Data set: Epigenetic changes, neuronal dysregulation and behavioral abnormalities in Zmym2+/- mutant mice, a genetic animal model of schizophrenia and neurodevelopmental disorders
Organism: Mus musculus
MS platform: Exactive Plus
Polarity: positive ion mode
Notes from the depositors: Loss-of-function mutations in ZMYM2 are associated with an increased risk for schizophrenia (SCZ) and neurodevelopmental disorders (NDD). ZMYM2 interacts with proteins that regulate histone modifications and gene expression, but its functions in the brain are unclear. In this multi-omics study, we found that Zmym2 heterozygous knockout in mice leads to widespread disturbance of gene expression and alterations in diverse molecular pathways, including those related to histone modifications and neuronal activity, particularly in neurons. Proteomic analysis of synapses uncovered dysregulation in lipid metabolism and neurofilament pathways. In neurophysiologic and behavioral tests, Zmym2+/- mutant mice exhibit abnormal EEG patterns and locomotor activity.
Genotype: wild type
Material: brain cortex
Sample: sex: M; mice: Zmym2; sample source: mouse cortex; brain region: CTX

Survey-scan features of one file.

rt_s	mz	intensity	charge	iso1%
604	603.534	1.2e5	1	57
604	716.653	8.0e4	-	-
605	824.699	2.6e5	1	42
605	807.608	1.2e5	-	-
605	785.626	7.6e5	-	-
605	583.567	1.7e5	1	43
605	880.665	1.4e5	1	52
605	614.609	8.8e4	-	-
605	653.565	7.2e4	-	-
606	605.549	2.9e5	1	42
606	793.560	9.9e4	-	-
606	806.605	2.1e5	-	-
606	607.567	6.1e5	1	52
606	656.620	3.8e5	1	49
606	786.632	2.1e5	1	52
606	828.587	9.9e4	1	48
606	644.611	9.5e4	-	-
607	553.461	3.0e5	-	-
607	837.645	1.2e5	1	56
607	796.667	7.2e4	-	-
607	860.644	7.2e4	-	-
608	663.533	2.9e5	1	44
608	880.680	1.3e5	1	55
609	367.321	1.5e5	-	-
609	905.671	7.3e4	-	-
609	852.668	1.6e5	1	42
610	479.483	2.2e5	-	-
610	841.718	1.7e5	-	-
610	687.555	9.0e4	1	43
610	922.661	8.2e4	1	56
610	894.669	7.6e4	1	54
610	496.510	2.5e5	-	-
610	646.526	7.2e4	-	-
610	624.594	2.7e5	1	47
610	802.634	2.4e5	1	51
610	501.465	1.9e5	-	-
610	284.295	1.4e5	-	-
610	682.599	1.3e5	1	58
610	268.300	1.1e5	-	-
610	863.660	1.0e5	-	-
